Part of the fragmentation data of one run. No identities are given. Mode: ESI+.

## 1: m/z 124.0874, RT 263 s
(124.089, 100)
(115.961, 6)
(113.041, 4)
(107.066, 4)
(106.069, 17)
(100.034, 6)
(96.084, 8)
(93.017, 6)
(84.043, 5)

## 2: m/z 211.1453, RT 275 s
(211.147, 100)
(183.158, 13)
(183.100, 6)
(178.082, 8)
(175.002, 5)
(169.988, 6)
(155.153, 5)
(154.075, 13)
(153.032, 5)
(139.043, 4)
(114.090, 6)
(98.061, 11)
(87.101, 6)
(86.096, 8)
(84.956, 5)

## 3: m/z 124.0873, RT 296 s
(124.087, 100)
(107.059, 5)

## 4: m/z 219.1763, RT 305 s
(219.177, 100)
(203.146, 5)
(179.958, 5)
(177.117, 5)
(176.077, 5)
(174.983, 5)
(171.989, 4)
(161.982, 4)
(161.011, 7)
(154.895, 7)
(153.937, 5)
(145.102, 5)
(136.939, 5)
(135.111, 4)
(132.088, 6)
(130.076, 7)
(126.044, 7)
(123.098, 10)
(98.966, 6)

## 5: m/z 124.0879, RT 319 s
(124.088, 100)
(83.061, 4)
(79.052, 6)

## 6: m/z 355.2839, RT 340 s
(355.286, 100)
(353.272, 9)
(353.135, 4)
(331.306, 9)
(314.307, 5)
(313.293, 6)
(302.939, 6)
(296.105, 5)
(272.980, 4)
(266.927, 6)
(217.907, 4)
(203.087, 4)
(200.935, 4)
(194.836, 7)
(167.127, 6)
(164.917, 4)
(145.108, 5)
(117.073, 4)
(107.052, 11)
(97.100, 7)
(80.947, 8)
(77.007, 10)

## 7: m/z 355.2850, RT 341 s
(355.289, 100)
(331.326, 9)
(313.246, 6)
(302.130, 4)
(294.962, 9)
(289.110, 7)
(282.138, 6)
(278.079, 8)
(268.820, 6)
(259.981, 10)
(238.933, 4)
(193.055, 7)
(185.011, 6)
(184.854, 5)
(131.004, 7)
(83.082, 4)
(77.006, 11)
(75.022, 7)

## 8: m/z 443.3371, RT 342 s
(443.334, 100)
(379.175, 5)
(371.143, 5)
(348.976, 5)
(344.812, 6)
(313.866, 4)
(291.025, 3)
(286.129, 7)
(272.881, 4)
(250.978, 4)
(227.133, 6)
(215.033, 2)
(189.059, 2)
(179.121, 5)
(142.949, 8)
(140.069, 5)
(123.124, 7)
(121.014, 7)

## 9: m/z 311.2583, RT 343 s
(311.257, 100)
(306.111, 6)
(269.182, 7)
(234.891, 9)
(214.003, 6)
(210.139, 4)
(181.099, 5)
(177.030, 9)
(160.953, 4)
(155.115, 10)
(134.993, 6)
(127.149, 6)
(80.946, 4)

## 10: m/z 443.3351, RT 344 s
(443.334, 100)
(441.297, 6)
(385.821, 6)
(342.964, 10)
(336.337, 9)
(320.926, 6)
(215.108, 6)
(199.774, 4)
(192.935, 11)
(190.007, 8)
(146.996, 6)
(146.023, 5)
(96.044, 10)
(80.947, 8)

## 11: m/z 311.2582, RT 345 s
(311.256, 100)
(268.024, 4)
(250.096, 3)
(248.901, 3)
(248.010, 3)
(222.840, 5)
(219.023, 5)
(213.037, 4)
(211.012, 3)
(192.849, 3)
(189.118, 2)
(167.056, 3)
(142.942, 3)
(97.101, 3)

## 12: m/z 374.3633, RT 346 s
(374.363, 100)
(372.338, 5)
(367.972, 4)
(331.211, 3)
(326.340, 13)
(295.333, 4)
(290.112, 5)
(284.918, 3)
(254.945, 3)
(228.889, 4)
(213.210, 3)
(213.179, 3)
(210.068, 3)
(205.020, 5)
(191.948, 4)
(190.041, 4)
(147.119, 5)
(125.093, 4)
(122.081, 6)
(86.057, 6)

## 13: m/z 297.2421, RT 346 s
(297.242, 100)
(268.097, 8)
(259.240, 14)
(257.246, 26)
(255.267, 14)
(252.113, 22)
(236.824, 10)
(232.930, 9)
(194.954, 6)
(175.054, 12)
(144.048, 9)
(143.092, 13)
(81.064, 15)

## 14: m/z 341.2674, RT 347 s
(341.269, 100)
(339.224, 10)
(331.785, 15)
(304.126, 9)
(297.897, 15)
(280.803, 8)
(280.235, 15)
(220.035, 6)
(107.962, 12)

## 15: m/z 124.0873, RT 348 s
(124.089, 100)
(107.070, 3)
(106.075, 4)
(104.058, 2)
(84.041, 3)
(79.054, 6)

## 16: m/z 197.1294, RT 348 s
(197.131, 100)
(178.112, 11)
(178.073, 9)
(169.134, 9)
(169.083, 5)
(154.063, 7)
(141.137, 6)
(138.097, 7)
(136.083, 6)
(131.041, 5)
(127.087, 8)
(122.066, 9)
(115.999, 12)
(100.074, 8)
(84.045, 7)

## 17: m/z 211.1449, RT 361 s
(211.146, 100)
(195.097, 8)
(184.164, 7)
(183.153, 12)
(171.117, 9)
(154.072, 11)
(150.106, 6)
(141.061, 8)
(137.098, 8)
(120.066, 5)
(86.097, 15)
(85.048, 7)

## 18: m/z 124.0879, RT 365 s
(124.089, 100)
(97.070, 3)

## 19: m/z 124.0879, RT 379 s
(124.088, 100)
(106.071, 3)
(105.071, 2)

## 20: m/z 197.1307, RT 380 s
(197.129, 100)
(190.979, 8)
(167.971, 7)
(166.949, 5)
(154.074, 6)
(154.056, 6)
(153.101, 5)
(152.076, 5)
(140.952, 8)
(137.956, 5)
(131.954, 6)
(124.114, 11)
(110.095, 6)
(100.073, 7)
(98.063, 13)

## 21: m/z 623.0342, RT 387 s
(623.030, 100)
(558.019, 34)
(541.004, 15)
(540.007, 73)
(477.992, 34)
(475.994, 30)
(455.989, 20)
(415.972, 18)
(393.967, 38)
(353.957, 16)
(351.964, 19)
(331.956, 29)
(289.944, 17)
(287.947, 16)
(267.945, 22)
(247.936, 40)
(246.921, 52)
(245.939, 100)
(243.942, 34)
(229.926, 19)
(210.919, 19)
(185.951, 18)

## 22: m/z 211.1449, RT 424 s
(211.147, 100)
(188.995, 5)
(184.156, 11)
(168.078, 11)
(163.042, 8)
(157.072, 7)
(154.071, 9)
(138.130, 7)
(126.131, 7)
(115.052, 4)
(110.075, 6)
(98.062, 9)
(86.096, 6)
(82.061, 10)

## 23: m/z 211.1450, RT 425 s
(211.143, 100)
(193.083, 5)
(192.113, 7)
(179.993, 4)
(168.141, 4)
(168.079, 15)
(123.066, 4)
(98.059, 13)
(86.095, 18)
(81.034, 7)

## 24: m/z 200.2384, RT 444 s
(200.239, 100)
(185.071, 8)
(182.965, 6)
(159.954, 9)
(136.973, 6)
(131.057, 7)
(115.055, 4)
(82.946, 5)

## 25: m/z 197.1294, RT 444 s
(197.131, 100)
(180.102, 13)
(154.077, 13)
(153.109, 5)
(126.940, 5)
(100.068, 11)
(96.047, 10)
(90.941, 8)
(80.948, 22)

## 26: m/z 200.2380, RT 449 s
(200.235, 100)
(159.064, 7)
(106.042, 13)
(80.948, 28)

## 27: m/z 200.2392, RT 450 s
(200.241, 100)
(153.961, 6)
(133.974, 8)
(98.066, 6)
(80.949, 4)

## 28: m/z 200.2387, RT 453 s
(200.240, 100)
(177.953, 9)
(175.945, 8)
(173.087, 5)
(165.165, 10)
(155.972, 7)
(140.938, 5)
(139.941, 7)
(132.961, 10)
(82.944, 8)

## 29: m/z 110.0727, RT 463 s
(110.075, 100)
(106.015, 26)
(101.944, 27)
(97.011, 35)
(88.005, 26)
(87.003, 39)
(83.059, 33)
(79.998, 31)

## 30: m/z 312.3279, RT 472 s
(312.327, 100)
(253.115, 3)
(203.152, 4)
(198.176, 5)
(197.087, 4)
(173.028, 4)
(156.047, 4)
(142.948, 6)
(132.083, 4)
(116.109, 4)
(110.088, 6)
(102.091, 11)
(102.019, 7)
(88.077, 10)

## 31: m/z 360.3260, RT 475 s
(360.329, 100)
(358.366, 8)
(354.088, 5)
(315.238, 11)
(253.169, 12)
(252.113, 13)
(203.054, 11)
(200.110, 8)
(184.892, 10)
(90.980, 15)
(80.950, 7)

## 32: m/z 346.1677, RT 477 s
(346.168, 100)
(234.042, 3)
(208.029, 6)
(179.183, 3)
(168.999, 3)
(167.995, 60)
(166.985, 4)
(137.133, 2)
(123.117, 12)
(109.102, 10)
(95.086, 6)
(83.087, 4)
(81.071, 6)

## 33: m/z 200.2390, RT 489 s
(200.240, 100)
(182.094, 3)
(177.953, 7)
(172.080, 5)
(169.935, 4)
(159.948, 6)
(153.966, 5)
(150.960, 8)
(149.954, 3)
(135.119, 8)
(130.945, 6)
(109.103, 7)
(82.944, 15)
(80.949, 6)

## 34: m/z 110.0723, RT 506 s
(110.071, 100)
(97.010, 51)

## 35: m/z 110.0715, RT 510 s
(110.073, 100)
(108.065, 6)
(106.016, 26)
(102.958, 5)
(97.007, 10)
(88.006, 9)

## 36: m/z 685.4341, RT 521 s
(685.439, 100)
(680.335, 5)
(665.464, 4)
(664.381, 3)
(609.404, 3)
(568.414, 3)
(497.281, 3)
(327.071, 3)
(291.224, 3)
(285.818, 3)
(284.823, 3)
(249.128, 3)
(234.183, 3)
(233.177, 3)
(214.005, 3)
(176.067, 3)
(175.136, 5)
(170.030, 3)
(126.930, 3)
(115.076, 2)
(99.081, 3)
(87.044, 4)

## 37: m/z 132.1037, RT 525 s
(132.104, 48)
(121.967, 8)
(121.025, 12)
(106.015, 7)
(87.094, 9)
(86.096, 100)

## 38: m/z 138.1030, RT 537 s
(138.106, 100)
(119.060, 5)
(95.074, 6)
(80.949, 7)

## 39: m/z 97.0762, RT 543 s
(97.077, 100)
(97.055, 7)
(97.039, 11)
(96.922, 7)
(96.046, 4)

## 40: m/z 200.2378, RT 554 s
(200.235, 100)
(182.093, 8)
(140.150, 4)
(138.911, 4)
(119.079, 6)
(97.076, 5)
(82.945, 7)
(80.949, 11)

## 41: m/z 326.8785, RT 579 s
(325.339, 7)
(284.904, 8)
(283.822, 6)
(279.902, 7)
(262.887, 7)
(261.073, 11)
(259.120, 14)
(232.892, 8)
(209.959, 8)
(202.905, 7)
(198.958, 7)
(186.226, 10)
(168.071, 8)
(158.968, 8)
(158.949, 8)
(144.076, 10)
(140.973, 6)
(115.960, 16)
(92.985, 13)
(90.978, 100)

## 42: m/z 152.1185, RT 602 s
(152.121, 100)
(121.068, 6)
(118.968, 6)
(110.080, 17)
(109.074, 17)
(108.058, 7)
(96.068, 6)
(94.068, 7)
(93.045, 8)
(82.944, 8)

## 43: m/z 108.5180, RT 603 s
(106.016, 17)
(105.015, 15)
(98.014, 4)
(97.010, 16)
(96.076, 5)
(96.010, 83)
(88.004, 11)
(87.058, 5)
(87.005, 100)
(86.006, 11)
(77.998, 6)

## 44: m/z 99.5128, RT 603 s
(98.008, 25)
(97.010, 100)
(96.010, 34)
(92.949, 5)
(90.945, 8)
(89.001, 12)
(88.004, 33)
(87.004, 52)
(84.944, 4)
(79.996, 4)
(78.999, 9)

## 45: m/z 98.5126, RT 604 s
(97.010, 31)
(96.010, 81)
(89.003, 5)
(88.005, 20)
(87.005, 100)
(86.004, 4)
(77.999, 11)

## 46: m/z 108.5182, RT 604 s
(105.014, 7)
(99.954, 5)
(96.010, 67)
(95.013, 5)
(87.005, 100)
(86.007, 11)

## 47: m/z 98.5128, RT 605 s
(97.010, 19)
(96.010, 100)
(95.012, 5)
(88.005, 9)
(87.005, 93)
(86.007, 7)
(78.000, 9)

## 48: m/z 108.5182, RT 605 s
(105.015, 7)
(96.010, 75)
(95.013, 6)
(87.005, 100)
(86.008, 9)
(78.000, 7)

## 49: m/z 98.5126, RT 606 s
(97.010, 8)
(96.010, 93)
(87.005, 100)
(86.008, 6)
(78.000, 6)

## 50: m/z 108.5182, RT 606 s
(105.015, 12)
(96.010, 91)
(87.005, 100)
(86.008, 12)
(77.999, 7)

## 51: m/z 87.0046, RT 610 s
(87.006, 100)
(76.999, 90)

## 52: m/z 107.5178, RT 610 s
(105.017, 13)
(104.016, 7)
(100.944, 5)
(98.954, 4)
(97.952, 9)
(97.027, 7)
(96.010, 62)
(95.014, 61)
(93.020, 8)
(90.003, 7)
(89.943, 4)
(87.005, 51)
(86.102, 4)
(86.006, 100)
(77.999, 6)

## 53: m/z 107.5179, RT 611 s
(104.017, 7)
(98.021, 6)
(96.010, 14)
(95.992, 5)
(95.013, 80)
(90.949, 5)
(88.933, 11)
(87.004, 47)
(86.110, 7)
(86.007, 100)
(84.019, 7)
(78.929, 6)
(78.000, 6)

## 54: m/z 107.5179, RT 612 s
(105.015, 14)
(104.017, 6)
(96.009, 30)
(95.012, 41)
(90.949, 8)
(87.005, 58)
(86.008, 100)
(77.002, 20)

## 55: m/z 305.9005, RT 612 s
(283.893, 24)
(282.884, 100)
(281.893, 24)
(264.998, 12)
(264.875, 50)
(257.919, 12)
(254.890, 16)
(253.885, 17)
(250.001, 15)
(240.895, 13)
(226.898, 46)
(216.985, 15)
(216.869, 12)
(208.881, 24)
(206.889, 12)
(202.871, 16)
(199.830, 16)
(190.871, 16)
(180.882, 14)
(171.863, 12)
(143.962, 14)
(84.959, 14)

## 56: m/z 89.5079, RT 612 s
(87.005, 100)
(78.000, 6)

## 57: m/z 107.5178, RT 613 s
(105.025, 9)
(104.020, 7)
(99.946, 5)
(98.014, 12)
(97.951, 4)
(97.012, 5)
(96.010, 13)
(95.012, 49)
(94.941, 4)
(88.932, 10)
(87.003, 19)
(86.007, 100)
(78.997, 5)

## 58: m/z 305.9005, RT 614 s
(300.856, 14)
(299.374, 15)
(286.035, 15)
(282.887, 100)
(264.873, 25)
(254.881, 24)
(253.890, 24)
(245.870, 18)
(244.908, 19)
(242.902, 14)
(236.891, 16)
(226.904, 15)
(226.815, 17)
(225.895, 14)
(215.906, 20)
(213.899, 16)
(208.883, 33)
(208.840, 14)
(206.918, 21)
(200.869, 13)
(197.891, 21)
(177.914, 15)

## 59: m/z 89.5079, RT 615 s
(87.005, 100)
(86.007, 5)
(78.000, 7)

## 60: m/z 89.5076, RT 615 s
(87.005, 100)
(86.007, 6)
(77.999, 7)

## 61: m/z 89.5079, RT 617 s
(87.005, 100)
(77.999, 10)

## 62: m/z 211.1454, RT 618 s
(211.146, 100)
(201.931, 9)
(201.850, 6)
(156.088, 8)
(155.005, 6)
(154.076, 7)
(153.068, 15)
(150.958, 6)
(150.938, 7)
(149.942, 12)
(146.986, 7)
(144.002, 9)
(131.945, 9)
(125.990, 15)
(124.091, 6)
(113.965, 7)
(109.104, 7)
(107.930, 9)
(98.058, 15)
(96.047, 8)
(86.097, 6)
(84.959, 17)

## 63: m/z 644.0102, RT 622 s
(644.010, 100)
(623.295, 7)
(622.074, 9)
(622.026, 7)
(595.860, 11)
(593.665, 10)
(591.761, 7)
(554.667, 10)
(552.395, 7)
(545.183, 10)
(539.801, 8)
(489.121, 8)
(483.772, 7)
(420.140, 12)
(411.742, 8)
(338.394, 7)
(296.788, 7)
(272.851, 9)
(251.826, 7)
(223.949, 9)
(212.972, 14)
(201.947, 7)

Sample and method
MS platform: maXis 4G
Run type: blank
Method: direct injection, maXis 4G
Title: AMG Bloom Attack untreated supernatant
MassIVE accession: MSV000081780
